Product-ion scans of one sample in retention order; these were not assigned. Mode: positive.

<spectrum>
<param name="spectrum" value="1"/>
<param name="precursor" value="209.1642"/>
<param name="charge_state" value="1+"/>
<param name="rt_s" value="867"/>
<productMz>82.0652 83.0856 84.0808 96.0809 98.0966 100.1121 110.0602 127.0868 139.0868 192.1386 209.1652</productMz>
<abundance>481 755 550 609 341 10000 1237 6118 9307 900 4192</abundance>
</spectrum>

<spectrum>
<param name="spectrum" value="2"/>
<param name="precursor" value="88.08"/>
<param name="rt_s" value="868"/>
<productMz>70.0651 71.0491</productMz>
<abundance>10000 1881</abundance>
</spectrum>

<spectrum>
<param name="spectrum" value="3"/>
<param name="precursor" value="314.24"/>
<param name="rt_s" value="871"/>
<productMz>120.0237 138.0341 241.0029 252.8283 269.1495 270.8387 285.8751 288.8495 296.0820 296.1597 296.9084 298.9087 303.8858</productMz>
<abundance>10000 457 452 3340 3237 3372 488 492 950 484 337 795 806</abundance>
</spectrum>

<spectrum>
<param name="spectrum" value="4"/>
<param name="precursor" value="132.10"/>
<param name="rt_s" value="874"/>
<productMz>88.0756 114.0914 120.0236</productMz>
<abundance>10000 1813 3264</abundance>
</spectrum>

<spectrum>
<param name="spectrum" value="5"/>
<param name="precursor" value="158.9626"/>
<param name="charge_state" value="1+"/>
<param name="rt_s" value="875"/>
<productMz>96.9610 106.9920 114.0495 114.9716 116.9763 120.0237 124.9673 128.9509 140.9529 158.9635</productMz>
<abundance>1803 1254 366 554 1063 2681 363 328 10000 9409</abundance>
</spectrum>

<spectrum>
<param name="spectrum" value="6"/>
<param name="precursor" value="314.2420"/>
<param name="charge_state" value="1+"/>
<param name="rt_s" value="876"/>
<productMz>120.0236 138.0342 227.1755 240.9676 241.0037 252.8282 269.1438 270.8387 288.8494 297.1390 298.9087</productMz>
<abundance>10000 344 3562 438 1514 3977 451 3828 585 9482 1219</abundance>
</spectrum>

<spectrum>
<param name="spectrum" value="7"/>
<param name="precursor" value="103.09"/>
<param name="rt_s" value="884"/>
<productMz>75.0552 85.0760</productMz>
<abundance>10000 3306</abundance>
</spectrum>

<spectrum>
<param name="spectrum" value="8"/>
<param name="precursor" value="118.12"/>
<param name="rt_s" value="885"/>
<productMz>99.0997 100.1121 101.1154</productMz>
<abundance>324 10000 1150</abundance>
</spectrum>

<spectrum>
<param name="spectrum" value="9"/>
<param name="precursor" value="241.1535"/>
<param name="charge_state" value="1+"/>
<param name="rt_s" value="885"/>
<productMz>100.1121 113.1073 114.0913 120.0236 143.1179 171.1492 197.1649 205.1336 220.9192 222.9929 223.1440 223.9403 223.9770 224.1282 238.9297</productMz>
<abundance>372 320 1172 1582 841 424 392 984 1676 617 10000 325 409 3052 1641</abundance>
</spectrum>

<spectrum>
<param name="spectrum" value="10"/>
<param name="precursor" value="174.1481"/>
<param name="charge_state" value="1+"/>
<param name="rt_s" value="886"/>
<productMz>98.0964 114.0914 116.1070 120.0237 138.1278 156.1383</productMz>
<abundance>2917 469 2854 1870 883 10000</abundance>
</spectrum>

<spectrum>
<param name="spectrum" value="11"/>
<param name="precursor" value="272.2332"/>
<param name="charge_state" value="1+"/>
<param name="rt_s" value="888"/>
<productMz>99.0827 120.0236 128.1431 141.9134 152.9121 158.1582 185.1715 192.2087 211.0428 225.1600 227.1739 229.0525 235.0958 237.1961 252.9713 254.9872 255.1703 256.9218</productMz>
<abundance>462 10000 800 480 505 483 463 470 781 1061 659 1779 457 442 732 2241 2537 492</abundance>
</spectrum>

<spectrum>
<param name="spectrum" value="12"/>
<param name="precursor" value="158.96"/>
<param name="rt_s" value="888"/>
<productMz>96.9609 106.9920 116.9764 120.0237 140.1071 140.9529 158.9635</productMz>
<abundance>491 688 630 989 512 10000 9287</abundance>
</spectrum>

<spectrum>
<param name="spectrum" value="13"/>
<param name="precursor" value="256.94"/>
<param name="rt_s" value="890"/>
<productMz>120.0236 211.0058 211.0424 212.1281 212.9321 228.9270 229.0162 229.0529 230.9425 238.9097 238.9194 239.0371 239.1391 239.9849 240.1231 246.9375</productMz>
<abundance>2642 753 7046 495 527 709 841 10000 828 463 397 348 798 1042 867 1355</abundance>
</spectrum>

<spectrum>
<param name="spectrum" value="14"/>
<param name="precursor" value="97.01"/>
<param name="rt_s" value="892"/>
<productMz>60.9865 78.9970 97.0076</productMz>
<abundance>323 10000 1113</abundance>
</spectrum>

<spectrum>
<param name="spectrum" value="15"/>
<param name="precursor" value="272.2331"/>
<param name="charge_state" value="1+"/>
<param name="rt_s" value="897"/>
<productMz>120.0237 128.1437 138.0341 227.0371 228.1232 229.1547 229.9814 230.9891 250.8796 254.9326 254.9877 255.1339 255.1703 256.1183</productMz>
<abundance>10000 354 358 556 809 722 692 557 311 370 2400 1985 490 602</abundance>
</spectrum>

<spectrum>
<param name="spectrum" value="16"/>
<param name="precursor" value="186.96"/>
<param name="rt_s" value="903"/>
<productMz>120.0236 145.9297 158.9635 168.9222 168.9478 169.1416 169.9063 169.9512 176.9739 186.9584</productMz>
<abundance>10000 453 3345 7886 9600 319 914 307 873 8315</abundance>
</spectrum>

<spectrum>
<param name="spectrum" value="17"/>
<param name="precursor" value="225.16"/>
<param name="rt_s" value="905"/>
<productMz>98.0964 120.0237 178.1228 196.1333 196.9618 207.1492 208.1332</productMz>
<abundance>2426 1534 696 1584 1120 10000 1465</abundance>
</spectrum>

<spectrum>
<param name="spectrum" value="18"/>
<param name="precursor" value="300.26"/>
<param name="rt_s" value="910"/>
<productMz>120.0237 220.9193 225.1597 227.1756 238.9300 258.8880 281.8851 282.8744 282.8923</productMz>
<abundance>4768 476 416 1752 427 381 662 10000 2351</abundance>
</spectrum>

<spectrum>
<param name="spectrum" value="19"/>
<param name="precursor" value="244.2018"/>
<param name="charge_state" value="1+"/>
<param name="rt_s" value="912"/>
<productMz>100.1121 117.1387 120.0237 209.1649 227.1755</productMz>
<abundance>1003 405 859 9766 10000</abundance>
</spectrum>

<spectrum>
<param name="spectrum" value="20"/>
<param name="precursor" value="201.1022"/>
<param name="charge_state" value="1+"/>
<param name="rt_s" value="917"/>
<productMz>108.0444 120.0237 156.9478 158.9637 184.0758</productMz>
<abundance>10000 3201 547 391 1122</abundance>
</spectrum>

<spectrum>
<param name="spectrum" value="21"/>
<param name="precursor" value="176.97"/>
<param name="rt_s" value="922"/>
<productMz>120.0237 121.1012 132.9658 133.0075 138.0342 149.0233 149.0388 158.1540 158.9511 159.0709 159.1169</productMz>
<abundance>10000 456 338 389 428 384 374 1705 766 5151 369</abundance>
</spectrum>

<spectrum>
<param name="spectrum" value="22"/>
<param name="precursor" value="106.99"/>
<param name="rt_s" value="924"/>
<productMz>78.9970 97.0077</productMz>
<abundance>10000 1179</abundance>
</spectrum>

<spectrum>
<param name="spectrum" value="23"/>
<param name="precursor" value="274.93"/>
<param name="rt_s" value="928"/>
<productMz>120.0236 229.9811 230.9894 256.9220 257.1496 274.9324</productMz>
<abundance>1947 253 212 6782 226 10000</abundance>
</spectrum>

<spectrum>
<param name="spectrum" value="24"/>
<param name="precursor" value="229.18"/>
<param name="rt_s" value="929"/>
<productMz>120.0237 138.0339 200.9318 209.1650 211.0430 211.1716 218.9422</productMz>
<abundance>10000 502 520 1257 446 5151 665</abundance>
</spectrum>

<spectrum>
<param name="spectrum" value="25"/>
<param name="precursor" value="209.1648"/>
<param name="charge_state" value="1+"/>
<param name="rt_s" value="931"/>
<productMz>82.0651 83.0855 84.0807 96.0808 100.1121 110.0601 120.0237 127.0867 139.0866 192.1385 209.1649</productMz>
<abundance>401 763 452 532 9751 1129 385 6240 10000 903 8066</abundance>
</spectrum>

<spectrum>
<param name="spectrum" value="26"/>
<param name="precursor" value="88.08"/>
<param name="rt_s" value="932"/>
<productMz>70.0651 71.0492</productMz>
<abundance>10000 2081</abundance>
</spectrum>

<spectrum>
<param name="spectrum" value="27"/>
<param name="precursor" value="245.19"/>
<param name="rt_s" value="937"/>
<productMz>100.1121 117.1387 120.0237 209.1649 210.1489 210.1683 227.1755 228.1788</productMz>
<abundance>1213 496 421 10000 356 1425 9072 1393</abundance>
</spectrum>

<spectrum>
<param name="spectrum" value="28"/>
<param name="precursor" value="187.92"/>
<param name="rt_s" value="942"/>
<productMz>120.0237 144.0109 159.9751 169.9063 177.9859 187.9168</productMz>
<abundance>5249 678 2013 10000 1158 4880</abundance>
</spectrum>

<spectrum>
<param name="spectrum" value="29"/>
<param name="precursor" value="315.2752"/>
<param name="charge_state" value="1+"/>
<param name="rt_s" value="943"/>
<productMz>120.0237 227.1754 241.0036 252.8283 269.1443 270.8388 287.1544 297.1391 298.9094 299.1072</productMz>
<abundance>10000 922 2023 3645 1144 3018 936 8374 1404 334</abundance>
</spectrum>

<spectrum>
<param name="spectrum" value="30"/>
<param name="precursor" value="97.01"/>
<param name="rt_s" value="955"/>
<productMz>78.9970 97.0076</productMz>
<abundance>10000 1139</abundance>
</spectrum>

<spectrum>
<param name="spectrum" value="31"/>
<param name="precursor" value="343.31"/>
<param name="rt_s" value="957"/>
<productMz>120.0237 209.1650 227.1756 245.8782 297.1390 297.9536 325.2963 326.2804</productMz>
<abundance>1200 10000 4204 757 1161 1644 1919 1376</abundance>
</spectrum>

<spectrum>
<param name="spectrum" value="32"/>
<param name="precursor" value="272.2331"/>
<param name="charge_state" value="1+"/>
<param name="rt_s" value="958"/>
<productMz>120.0236 128.1434 129.1467 228.1229 229.9812 230.9892 254.9876 255.1341 255.1697 255.2075 256.1177 256.1740</productMz>
<abundance>2355 945 309 550 1544 1571 445 605 542 365 415 10000</abundance>
</spectrum>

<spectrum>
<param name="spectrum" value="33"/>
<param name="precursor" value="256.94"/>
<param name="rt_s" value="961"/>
<productMz>120.0236 128.0705 184.0969 194.1176 211.0424 212.1282 229.0529 239.0376 239.1391 239.1759 240.1231 246.9374</productMz>
<abundance>3044 306 559 433 6851 2260 10000 454 5010 660 4661 332</abundance>
</spectrum>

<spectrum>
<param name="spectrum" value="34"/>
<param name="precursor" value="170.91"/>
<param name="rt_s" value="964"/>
<productMz>50.0353 52.0819 61.0564 62.0749 78.0811 79.9404 110.8510 120.0237 122.8432 129.1025 136.8374 138.9968 152.9036 153.0909 154.1226</productMz>
<abundance>683 677 646 697 745 772 775 10000 701 2920 702 684 4030 776 1903</abundance>
</spectrum>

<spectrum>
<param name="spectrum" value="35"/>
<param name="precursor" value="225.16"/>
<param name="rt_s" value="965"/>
<productMz>98.0965 100.1122 105.0334 120.0237 143.1180 147.0440 152.1070 178.1229 196.1333 196.9619 198.1491 207.1493 208.1332</productMz>
<abundance>6084 333 362 878 2012 314 407 348 2003 503 641 10000 3481</abundance>
</spectrum>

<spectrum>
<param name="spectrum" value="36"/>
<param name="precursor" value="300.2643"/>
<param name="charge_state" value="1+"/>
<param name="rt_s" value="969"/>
<productMz>90.0212 120.0236 211.1880 220.9201 225.1599 227.1764 229.0530 255.1343 258.1799 281.8825 282.1815 282.8747 283.1658</productMz>
<abundance>333 3240 368 413 3416 1648 539 1991 504 593 1675 10000 677</abundance>
</spectrum>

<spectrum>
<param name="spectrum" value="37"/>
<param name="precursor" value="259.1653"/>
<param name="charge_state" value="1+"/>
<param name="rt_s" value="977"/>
<productMz>98.0965 100.1120 114.0914 114.1279 120.0237 156.1386 180.1388 209.1649 214.1437 223.1444 223.1808 224.1279 225.1597 227.1752 240.8779 241.1548 241.1913 242.1388</productMz>
<abundance>907 1096 1938 970 2316 687 729 1495 1632 1815 994 845 1086 881 1025 8799 838 10000</abundance>
</spectrum>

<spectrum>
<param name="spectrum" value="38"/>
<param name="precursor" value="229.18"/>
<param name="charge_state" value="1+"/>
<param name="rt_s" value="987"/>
<productMz>52.0133 64.0043 72.9357 76.0558 101.1153 108.0192 117.1387 120.0236 120.9330 149.8727 150.9950 159.9786 172.1669 200.1474 209.1644 211.1717 227.1706</productMz>
<abundance>326 380 436 391 406 361 417 6650 335 328 357 410 412 362 2537 10000 574</abundance>
</spectrum>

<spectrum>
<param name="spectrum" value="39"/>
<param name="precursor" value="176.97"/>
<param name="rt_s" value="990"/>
<productMz>55.0099 70.0668 82.8794 100.8883 104.8796 120.0236 125.0786 148.0388 153.0248 159.0710 159.0802 159.1171</productMz>
<abundance>619 716 743 620 649 10000 701 927 598 5938 903 916</abundance>
</spectrum>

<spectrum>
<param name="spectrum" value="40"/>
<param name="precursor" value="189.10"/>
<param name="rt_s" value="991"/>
<productMz>80.0716 83.1074 87.9713 120.0237 120.0855 145.0423 146.9904 155.1940 170.9060 171.0232 172.1280</productMz>
<abundance>456 482 476 7603 476 10000 455 526 613 3025 776</abundance>
</spectrum>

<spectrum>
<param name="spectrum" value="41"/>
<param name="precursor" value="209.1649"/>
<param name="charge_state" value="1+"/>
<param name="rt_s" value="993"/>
<productMz>82.0651 83.0855 84.0807 96.0808 98.0965 100.1120 110.0601 127.0866 139.0866 192.1384 209.1649</productMz>
<abundance>440 625 488 586 338 10000 1284 6562 9844 869 6064</abundance>
</spectrum>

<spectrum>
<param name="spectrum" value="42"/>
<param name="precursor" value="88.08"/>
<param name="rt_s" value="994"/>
<productMz>70.0651 70.9268 71.0492 72.0426</productMz>
<abundance>10000 335 2035 330</abundance>
</spectrum>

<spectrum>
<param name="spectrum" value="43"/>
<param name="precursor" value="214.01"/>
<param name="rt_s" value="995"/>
<productMz>55.9683 75.0097 120.0237 157.9804 158.0269 158.0650 158.9635 161.9143 168.9477 169.9299 185.9738 186.0106 186.9583 195.9463 196.0327 196.1333 196.1700 204.0207</productMz>
<abundance>551 612 6602 552 1594 643 1427 525 10000 514 524 5928 7764 803 591 9180 820 834</abundance>
</spectrum>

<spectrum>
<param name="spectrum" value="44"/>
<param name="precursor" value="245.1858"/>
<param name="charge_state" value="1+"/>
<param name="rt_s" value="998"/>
<productMz>100.1120 117.1387 209.1649 210.1489 227.1755</productMz>
<abundance>2261 814 10000 863 5264</abundance>
</spectrum>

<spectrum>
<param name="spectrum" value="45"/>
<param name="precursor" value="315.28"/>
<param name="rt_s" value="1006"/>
<productMz>120.0237 209.1607 227.1755 252.8282 269.1441 270.8392 287.1545 297.1389</productMz>
<abundance>1313 304 844 906 10000 580 8091 3950</abundance>
</spectrum>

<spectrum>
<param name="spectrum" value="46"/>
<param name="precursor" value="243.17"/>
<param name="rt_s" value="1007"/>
<productMz>100.1121 117.1387 120.0237 127.1230 181.9300 196.9536 197.1648 197.9614 207.1493 208.1333 214.1437 224.1476 225.1597 226.1439 227.9358</productMz>
<abundance>1020 400 359 730 448 1779 398 390 1686 675 323 495 4482 10000 480</abundance>
</spectrum>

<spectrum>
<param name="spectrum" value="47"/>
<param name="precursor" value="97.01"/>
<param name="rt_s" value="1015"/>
<productMz>58.9842 69.0472 78.9970 83.0480 97.0075</productMz>
<abundance>302 332 10000 302 1373</abundance>
</spectrum>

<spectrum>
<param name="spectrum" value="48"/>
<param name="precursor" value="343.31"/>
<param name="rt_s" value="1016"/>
<productMz>120.0236 209.1649 227.1755 245.8780 297.1392 297.9536 325.2961 326.2802 327.8605</productMz>
<abundance>834 10000 4695 765 939 2324 1604 1508 334</abundance>
</spectrum>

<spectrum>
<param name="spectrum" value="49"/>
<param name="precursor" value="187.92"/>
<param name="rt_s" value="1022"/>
<productMz>120.0237 138.0341 144.0107 159.9751 169.9063 177.9855 187.9168</productMz>
<abundance>2269 458 1449 1989 10000 859 5415</abundance>
</spectrum>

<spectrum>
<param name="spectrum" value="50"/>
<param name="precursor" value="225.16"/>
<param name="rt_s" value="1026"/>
<productMz>98.0964 100.1120 105.0335 120.0236 143.1179 178.1229 196.1333 196.9618 198.1488 207.1493 208.1332</productMz>
<abundance>5718 309 382 1287 1241 383 2229 334 429 10000 3804</abundance>
</spectrum>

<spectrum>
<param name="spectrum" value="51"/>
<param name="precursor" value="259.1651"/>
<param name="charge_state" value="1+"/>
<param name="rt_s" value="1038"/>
<productMz>96.0807 98.0964 100.1121 114.0914 114.1278 120.0236 131.1543 156.1383 180.1384 210.1489 214.1438 223.1441 223.1806 224.1285 225.1598 241.1548 241.1912 242.1388</productMz>
<abundance>980 1167 2448 3472 10000 1310 4500 1290 851 1965 3660 3022 6616 984 1821 9468 4373 9585</abundance>
</spectrum>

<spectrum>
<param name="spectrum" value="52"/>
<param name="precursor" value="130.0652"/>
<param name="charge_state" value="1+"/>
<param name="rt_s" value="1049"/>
<productMz>75.0946 85.9688 97.9281 100.0803 106.9806 112.0757 112.9559 120.0237 123.9949</productMz>
<abundance>556 1307 588 522 569 820 1273 10000 654</abundance>
</spectrum>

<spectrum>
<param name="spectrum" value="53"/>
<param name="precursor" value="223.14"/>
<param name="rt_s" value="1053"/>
<productMz>96.0807 98.0601 110.0599 120.0236 126.0915 154.0863 195.1492 204.9505 205.1336 206.1178 207.0322</productMz>
<abundance>9375 582 341 2240 308 831 1260 2383 10000 433 1016</abundance>
</spectrum>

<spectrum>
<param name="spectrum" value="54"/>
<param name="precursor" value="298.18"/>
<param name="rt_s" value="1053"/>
<productMz>120.0238 196.1570 214.1676 223.1441 224.1519 225.1595 235.9532 241.1547 242.1627 252.8280 253.1273 253.1647 253.9638 279.9431 280.1653 280.8860</productMz>
<abundance>692 2101 1742 1588 1628 314 1866 1284 2500 306 374 10000 637 636 416 1836</abundance>
</spectrum>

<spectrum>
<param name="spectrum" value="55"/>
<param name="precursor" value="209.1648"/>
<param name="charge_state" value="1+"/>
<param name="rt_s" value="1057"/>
<productMz>82.0651 83.0855 84.0807 96.0808 98.0964 100.1120 110.0601 127.0867 139.0866 192.1384 209.1649</productMz>
<abundance>378 556 425 535 352 9746 1259 6431 10000 991 1991</abundance>
</spectrum>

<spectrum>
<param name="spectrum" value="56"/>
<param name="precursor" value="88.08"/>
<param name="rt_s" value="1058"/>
<productMz>55.4350 57.6210 70.0651 71.0491 77.3833</productMz>
<abundance>363 318 10000 1396 321</abundance>
</spectrum>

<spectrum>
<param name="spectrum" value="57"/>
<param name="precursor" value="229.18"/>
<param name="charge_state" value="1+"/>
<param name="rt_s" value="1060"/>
<productMz>54.0654 93.8821 119.9738 120.0236 121.9999 136.0049 147.1756 147.9410 154.0317 168.0370 171.9628 173.1997 178.1017 191.1067 192.9280 209.1649 211.1716 218.9230</productMz>
<abundance>348 372 535 2969 374 505 413 367 360 378 329 430 322 325 439 2374 10000 375</abundance>
</spectrum>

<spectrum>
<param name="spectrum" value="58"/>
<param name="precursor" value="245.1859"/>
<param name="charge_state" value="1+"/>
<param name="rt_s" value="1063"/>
<productMz>100.1121 117.1387 209.1649 210.1490 227.1755 228.1594</productMz>
<abundance>1635 751 10000 734 5830 410</abundance>
</spectrum>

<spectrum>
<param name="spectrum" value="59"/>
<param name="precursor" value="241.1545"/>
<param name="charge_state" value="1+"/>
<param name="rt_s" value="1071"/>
<productMz>100.1120 114.0914 143.1180 197.1649 205.1336 222.9930 223.1441 224.1282</productMz>
<abundance>455 1064 920 345 899 394 10000 2666</abundance>
</spectrum>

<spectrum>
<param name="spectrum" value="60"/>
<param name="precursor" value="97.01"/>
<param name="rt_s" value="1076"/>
<productMz>66.0484 78.9419 78.9970 97.0075</productMz>
<abundance>596 518 10000 1157</abundance>
</spectrum>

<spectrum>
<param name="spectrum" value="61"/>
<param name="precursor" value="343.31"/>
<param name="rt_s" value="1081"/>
<productMz>120.0237 209.1649 227.1755 245.8780 297.1384 297.9536 325.2961 326.2803</productMz>
<abundance>496 10000 4675 478 500 1730 1819 1543</abundance>
</spectrum>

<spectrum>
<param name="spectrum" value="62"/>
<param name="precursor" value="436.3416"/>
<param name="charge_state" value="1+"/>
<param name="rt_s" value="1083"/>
<productMz>120.0236 137.1577 169.1080 279.1612 284.3145 302.7247 312.1050 322.9160 324.9115 337.9735 389.8562 390.8250 391.2844 392.8380 393.9631 417.7919 418.7699 421.8470</productMz>
<abundance>2404 406 402 469 427 478 457 748 630 1145 579 912 10000 582 475 2087 928 944</abundance>
</spectrum>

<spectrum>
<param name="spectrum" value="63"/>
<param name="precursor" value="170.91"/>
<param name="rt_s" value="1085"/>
<productMz>50.0068 61.0096 68.9808 69.9555 74.9690 92.9426 108.1220 111.1334 120.0028 120.0237 125.0170 127.1649 131.8272 133.0138 142.1035 147.1860 152.9033 154.1224</productMz>
<abundance>1743 1826 1722 1717 2113 1992 1734 1817 1791 10000 1884 1929 1797 1891 2169 1905 9383 2529</abundance>
</spectrum>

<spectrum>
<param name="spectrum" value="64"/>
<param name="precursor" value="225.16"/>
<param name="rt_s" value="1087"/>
<productMz>98.0964 100.1120 120.0237 143.1179 178.1227 196.1333 198.1486 207.1492 208.1332</productMz>
<abundance>6172 391 394 1205 496 2081 480 10000 3533</abundance>
</spectrum>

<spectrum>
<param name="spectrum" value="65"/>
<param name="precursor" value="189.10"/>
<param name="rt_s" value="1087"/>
<productMz>88.9906 98.0864 105.0356 114.9913 117.1312 120.0236 127.9633 145.0423 148.9096 152.0388 157.9769 159.1080 171.0235 186.7829</productMz>
<abundance>395 388 446 523 404 4031 973 10000 613 408 431 427 1439 457</abundance>
</spectrum>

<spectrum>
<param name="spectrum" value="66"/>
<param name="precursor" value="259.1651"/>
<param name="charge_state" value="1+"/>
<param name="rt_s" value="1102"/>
<productMz>96.0807 98.0964 100.1120 113.1075 114.0913 114.1277 120.0236 128.0704 131.1178 156.1383 180.1382 205.1335 214.1438 223.1440 224.1279 225.1597 241.1548 242.1387</productMz>
<abundance>956 923 1532 616 2233 521 1203 545 614 1170 685 599 2067 2659 741 1050 10000 9810</abundance>
</spectrum>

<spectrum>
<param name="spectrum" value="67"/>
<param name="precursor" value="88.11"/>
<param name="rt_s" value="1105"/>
<productMz>57.9010 64.8959 65.9098 70.0651 71.0491 74.8991 76.9476</productMz>
<abundance>335 406 361 10000 1700 330 352</abundance>
</spectrum>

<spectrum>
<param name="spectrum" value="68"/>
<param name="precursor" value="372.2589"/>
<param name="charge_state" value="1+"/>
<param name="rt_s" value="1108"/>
<productMz>327.2012 328.2047 337.2122 355.2226</productMz>
<abundance>1676 10000 367 2347</abundance>
</spectrum>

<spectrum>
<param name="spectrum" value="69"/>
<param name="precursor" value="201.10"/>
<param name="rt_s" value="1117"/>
<productMz>77.9667 81.0454 86.9171 94.1204 107.9489 108.0444 120.0235 123.0519 145.8718 148.1199 166.1301 180.8484 183.1572</productMz>
<abundance>427 418 416 403 517 10000 2228 488 493 656 1082 418 6226</abundance>
</spectrum>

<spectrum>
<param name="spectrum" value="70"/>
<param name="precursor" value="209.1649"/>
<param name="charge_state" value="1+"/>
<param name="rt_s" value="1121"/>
<productMz>82.0651 83.0855 84.0808 96.0808 98.0965 100.1121 110.0601 127.0867 139.0866 192.1384 209.1649</productMz>
<abundance>451 647 493 615 329 10000 1134 6504 9810 858 6470</abundance>
</spectrum>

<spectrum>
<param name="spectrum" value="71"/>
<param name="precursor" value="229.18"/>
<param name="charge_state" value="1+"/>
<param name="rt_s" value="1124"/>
<productMz>78.9515 83.0991 89.9251 92.9520 109.8994 116.0637 120.0236 126.0038 133.9225 152.1376 153.1726 154.1407 168.8185 201.1690 209.1650 211.1717 213.9971 220.0577</productMz>
<abundance>406 415 395 458 403 466 2720 397 394 474 443 445 525 422 3132 10000 425 527</abundance>
</spectrum>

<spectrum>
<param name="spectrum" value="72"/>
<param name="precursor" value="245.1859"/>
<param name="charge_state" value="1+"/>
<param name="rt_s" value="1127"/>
<productMz>100.1121 117.1386 199.9617 209.1649 210.1490 227.1755</productMz>
<abundance>1716 772 394 10000 696 5972</abundance>
</spectrum>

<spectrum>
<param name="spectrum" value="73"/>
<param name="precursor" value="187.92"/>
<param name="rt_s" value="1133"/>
<productMz>75.0435 108.0677 120.0237 120.8724 123.0789 144.0105 159.9750 169.9063 171.1841 177.9858 187.9167</productMz>
<abundance>392 395 1768 344 307 1989 2474 10000 362 927 4885</abundance>
</spectrum>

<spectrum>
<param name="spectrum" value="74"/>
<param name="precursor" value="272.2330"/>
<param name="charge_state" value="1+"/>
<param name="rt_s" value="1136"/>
<productMz>60.9772 72.8764 73.0732 109.9611 120.0236 129.0146 151.0135 161.1934 169.1079 172.0395 185.9042 190.0527 219.0986 226.9275 227.1730 232.9406 236.8013 255.1704</productMz>
<abundance>545 512 522 500 1431 506 514 490 524 489 531 556 557 1814 847 539 576 10000</abundance>
</spectrum>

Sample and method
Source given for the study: environmental samples
Mass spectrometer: LTQ Orbitrap Velos Pro
Time: day 0
Material: stream water
Microcosm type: biotic
Setting: Laurel stream
Health: hydraulic fracturing impacted
Treatment: DBNPA biocide
Data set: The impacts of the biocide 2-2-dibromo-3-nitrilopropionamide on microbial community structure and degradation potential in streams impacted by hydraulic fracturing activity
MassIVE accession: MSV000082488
